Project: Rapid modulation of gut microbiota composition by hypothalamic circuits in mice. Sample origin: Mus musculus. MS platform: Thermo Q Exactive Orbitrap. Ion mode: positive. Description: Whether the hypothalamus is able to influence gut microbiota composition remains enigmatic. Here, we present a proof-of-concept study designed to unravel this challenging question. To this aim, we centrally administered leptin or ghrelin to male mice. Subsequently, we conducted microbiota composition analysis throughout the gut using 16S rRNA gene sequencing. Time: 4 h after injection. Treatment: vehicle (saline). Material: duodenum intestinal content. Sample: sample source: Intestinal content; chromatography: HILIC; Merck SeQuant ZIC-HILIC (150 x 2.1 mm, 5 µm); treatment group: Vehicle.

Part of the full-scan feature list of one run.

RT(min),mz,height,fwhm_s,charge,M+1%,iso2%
13.44,131.0814,3.9e5,19,-,-,-
13.44,117.0657,3.8e5,22,-,-,-
13.44,352.2959,1.7e5,179,-,-,-
13.44,443.5886,1.5e5,13,-,-,-
13.44,118.0652,9.2e4,93,-,-,-
13.44,183.9887,7.2e4,38,-,-,-
13.44,100.0393,6.5e4,157,-,-,-
13.50,64.5264,1.9e6,16,-,-,-
13.50,794.2977,9.7e5,13,-,-,-
13.50,553.1685,5.2e5,13,-,-,-
13.50,166.0264,3.0e5,13,-,-,-
13.50,591.3489,2.6e5,13,-,-,-
13.50,83.0399,2.5e5,29,-,-,-
13.50,382.2262,2.4e5,16,-,-,-
13.50,166.0617,2.3e5,13,-,-,-
13.50,64.7772,2.3e5,13,-,-,-
13.50,92.0021,1.7e5,13,-,-,-
13.50,92.0369,6.1e4,154,-,-,-
13.55,258.1216,9.5e5,19,-,-,-
13.55,308.0903,8.1e5,16,-,-,-
13.55,515.3548,3.5e5,16,-,-,-
13.55,210.1236,5.9e4,54,-,-,-
13.60,86.0712,5.8e5,176,-,-,-
13.60,163.0713,5.7e5,16,-,-,-
13.60,67.0418,5.6e5,61,-,-,-
13.60,138.1025,4.8e5,16,-,-,-
13.60,110.0202,1.2e5,237,-,-,-
13.60,532.3192,1.2e5,29,-,-,-
13.65,368.2288,9.7e5,13,-,-,-
13.65,79.9897,8.2e5,51,-,-,-
13.65,387.2709,5.5e5,10,-,-,-
13.65,608.0883,2.6e5,13,-,-,-
13.65,625.1145,2.4e5,13,-,-,-
13.65,138.0575,1.1e5,29,-,-,-
13.65,114.0556,1.0e5,118,-,-,-
13.65,782.5667,6.6e4,32,-,-,-
13.65,366.2131,4.4e4,16,-,-,-
13.71,275.1347,7.5e5,13,-,-,-
13.71,456.3177,3.2e5,22,1,29,-
13.71,430.3021,1.9e5,19,-,-,-
13.71,182.0923,7.1e4,29,-,-,-
13.71,559.2981,6.6e4,19,-,-,-
13.71,163.1157,3.7e4,26,-,-,-
13.76,100.0757,1.6e6,16,-,-,-
13.76,220.0926,2.9e5,10,-,-,-
13.76,517.3338,1.2e5,13,-,-,-
13.76,130.1086,7.4e4,122,-,-,-
13.76,99.0553,5.0e4,55,-,-,-
13.76,78.0460,4.2e4,22,-,-,-
13.81,437.2503,6.1e5,16,1,23,-
13.81,426.2454,3.9e5,16,-,-,-
13.81,261.1191,3.8e5,13,-,-,-
13.81,114.0332,3.4e5,125,-,-,-
13.81,372.2236,2.6e5,19,1,21,-
13.81,142.0264,2.3e5,55,-,-,-
13.81,204.0866,1.7e5,29,-,-,-
13.81,324.0586,1.6e5,16,-,-,-
13.81,613.3430,1.2e5,13,-,-,-
13.81,283.1012,1.0e5,13,-,-,-
13.81,219.1287,9.3e4,13,-,-,-
13.81,111.0442,8.0e4,35,-,-,-
13.81,142.9479,7.8e4,45,-,-,-
13.81,123.0994,7.7e4,22,-,-,-
13.81,115.0502,6.5e4,227,-,-,-
13.81,81.0252,6.4e4,262,-,-,-
13.81,186.9809,5.9e4,51,-,-,-
13.81,416.2859,5.7e4,42,-,-,-
13.87,72.0809,7.2e5,48,-,-,-
13.87,329.1927,3.1e5,13,-,-,-
13.87,374.1818,1.7e5,13,-,-,-
13.87,474.2919,1.7e5,13,-,-,-
13.87,90.0520,9.1e4,55,-,-,-
13.87,451.2660,7.1e4,22,-,-,-
13.87,135.0916,5.3e4,99,-,-,-
13.87,164.0917,5.1e4,29,-,-,-
13.87,560.3186,5.1e4,19,-,-,-
13.87,373.3138,4.3e4,38,-,-,-
13.87,89.0791,4.3e4,19,-,-,-
13.87,107.0534,4.2e4,51,-,-,-
13.87,396.3104,3.9e4,26,-,-,-
13.87,441.3398,3.7e4,29,-,-,-
13.92,190.0822,1.7e5,13,-,-,-
13.97,193.0819,1.3e6,13,-,-,-
13.97,378.1616,9.4e5,13,-,-,-
13.97,234.1083,7.6e5,10,-,-,-
13.97,303.1449,6.1e5,13,-,-,-
13.97,245.1858,5.5e5,13,-,-,-
13.97,387.2711,3.5e5,16,1,16,-
13.97,400.1435,2.9e5,13,-,-,-
13.97,516.2403,1.1e5,13,-,-,-
13.97,294.1292,1.0e5,16,-,-,-
13.97,345.2491,9.2e4,22,-,-,-
13.97,204.1342,5.3e4,42,-,-,-
13.97,132.1131,5.1e4,118,-,-,-
13.97,114.0806,4.8e4,35,-,-,-
13.97,228.1222,4.3e4,48,-,-,-
14.03,74.0601,1.3e6,61,-,-,-
14.03,121.0648,4.4e5,169,-,-,-
14.03,425.2502,2.8e5,13,-,-,-
14.03,340.1976,2.4e5,16,-,-,-
14.03,83.0405,1.7e5,19,-,-,-
14.03,161.1072,1.3e5,278,-,-,-
14.03,141.0659,1.2e5,106,-,-,-
14.03,377.2987,7.8e4,250,-,-,-
14.03,494.2716,7.0e4,16,-,-,-
14.03,166.0934,5.6e4,35,-,-,-
14.03,90.0320,4.9e4,42,-,-,-
14.03,158.0811,4.5e4,26,-,-,-
14.03,238.0991,4.5e4,22,-,-,-
14.03,147.1153,3.7e4,19,-,-,-
14.08,359.2648,5.3e5,32,1,19,-
14.08,144.1384,3.6e4,29,-,-,-
14.14,460.3127,7.8e5,13,1,23,-
14.14,391.2366,1.9e5,19,-,-,-
14.14,81.9879,1.0e5,310,-,-,-
14.14,148.9935,9.3e4,48,-,-,-
14.14,462.2734,7.0e4,22,-,-,-
14.14,93.0651,5.2e4,22,-,-,-
14.19,227.1249,1.7e6,61,1,9,-
14.19,115.0632,1.4e6,137,-,-,-
14.19,74.0965,1.4e6,61,-,-,-
14.19,123.0552,1.2e6,35,-,-,-
14.19,62.0603,1.0e6,67,-,-,-
14.19,141.1134,8.6e5,74,-,-,-
14.19,136.0481,7.6e5,55,-,-,-
14.19,220.0927,3.6e5,13,-,-,-
14.19,132.0656,3.2e5,214,-,-,-
14.19,614.3870,2.7e5,10,-,-,-
14.19,363.2053,2.6e5,13,-,-,-
14.19,107.9669,2.6e5,45,-,-,-
14.19,379.1455,2.3e5,13,-,-,-
14.19,456.2924,1.6e5,16,-,-,-
14.19,231.1701,1.4e5,16,-,-,-
14.19,614.8429,1.4e5,13,-,-,-
14.19,173.0784,1.0e5,55,-,-,-
14.19,90.9766,9.9e4,51,-,-,-
14.19,209.9459,9.0e4,29,-,-,-
14.19,423.2593,8.2e4,13,-,-,-
14.19,143.1179,6.8e4,250,-,-,-
14.19,123.9408,6.3e4,42,-,-,-
14.19,109.0761,5.4e4,48,-,-,-
14.19,130.0610,5.2e4,19,-,-,-
14.19,159.1240,4.8e4,58,-,-,-
14.19,100.0505,4.8e4,45,-,-,-
14.19,151.0865,4.3e4,42,-,-,-
14.19,158.0963,4.1e4,55,-,-,-
14.19,199.9752,4.0e4,16,-,-,-
14.19,222.1343,3.8e4,32,-,-,-
14.24,114.0994,2.8e5,26,-,-,-
14.24,632.3408,2.2e5,13,-,-,-
14.24,545.3037,1.5e5,16,-,-,-
14.24,486.3031,1.2e5,22,-,-,-
14.24,584.3766,1.1e5,13,-,-,-
14.24,383.7321,9.6e4,13,-,-,-
14.24,441.2450,7.1e4,22,-,-,-
14.24,114.0523,5.4e4,83,-,-,-
14.24,442.2764,4.7e4,19,-,-,-
14.24,170.0812,3.5e4,22,-,-,-
14.30,301.1866,4.2e5,16,-,-,-
14.30,482.2718,2.9e5,13,-,-,-
14.30,114.0728,2.1e5,147,-,-,-
14.30,114.0910,1.3e5,29,-,-,-
14.30,114.0763,7.9e4,42,-,-,-
14.30,138.1157,7.6e4,71,-,-,-
14.30,114.0833,5.2e4,51,-,-,-
14.30,120.0904,4.9e4,51,-,-,-
14.30,409.3138,4.5e4,55,-,-,-
14.30,90.0779,4.5e4,35,-,-,-
14.35,342.1557,4.8e5,13,-,-,-
14.35,331.2335,2.8e5,16,-,-,-
14.35,533.3286,2.1e5,13,-,-,-
14.35,370.2081,1.5e5,26,-,-,-
14.35,466.2767,8.2e4,13,-,-,-
14.35,427.2296,5.8e4,35,-,-,-
14.35,180.1368,4.9e4,42,-,-,-
14.35,158.9640,4.6e4,42,-,-,-
14.35,160.1080,3.8e4,32,-,-,-
14.35,134.0711,3.5e4,45,-,-,-
14.40,340.1976,1.2e6,13,-,-,-
14.40,269.1605,8.0e5,13,-,-,-
14.40,536.7557,1.5e5,13,-,-,-
14.40,475.7762,6.8e4,35,-,-,-
14.40,300.2012,6.4e4,58,-,-,-
14.40,96.0574,6.4e4,208,-,-,-
14.46,114.0624,7.9e5,58,-,-,-
14.46,79.9897,7.4e5,26,-,-,-
14.46,60.0811,3.2e5,67,-,-,-
14.46,348.1510,3.1e5,16,-,-,-
14.46,359.2397,2.7e5,16,-,-,-
14.46,385.2555,2.4e5,22,-,-,-
14.46,241.6576,1.1e5,10,-,-,-
14.46,150.0773,8.6e4,96,-,-,-
14.46,166.1226,6.7e4,64,-,-,-
14.46,229.1293,6.6e4,13,-,-,-
14.46,396.3103,4.2e4,22,-,-,-
14.51,104.0706,1.3e6,26,-,-,-
14.51,114.0739,1.5e5,13,-,-,-
14.51,326.1820,1.0e5,13,-,-,-
14.51,283.9977,6.1e4,32,-,-,-
14.51,154.0974,5.7e4,102,-,-,-
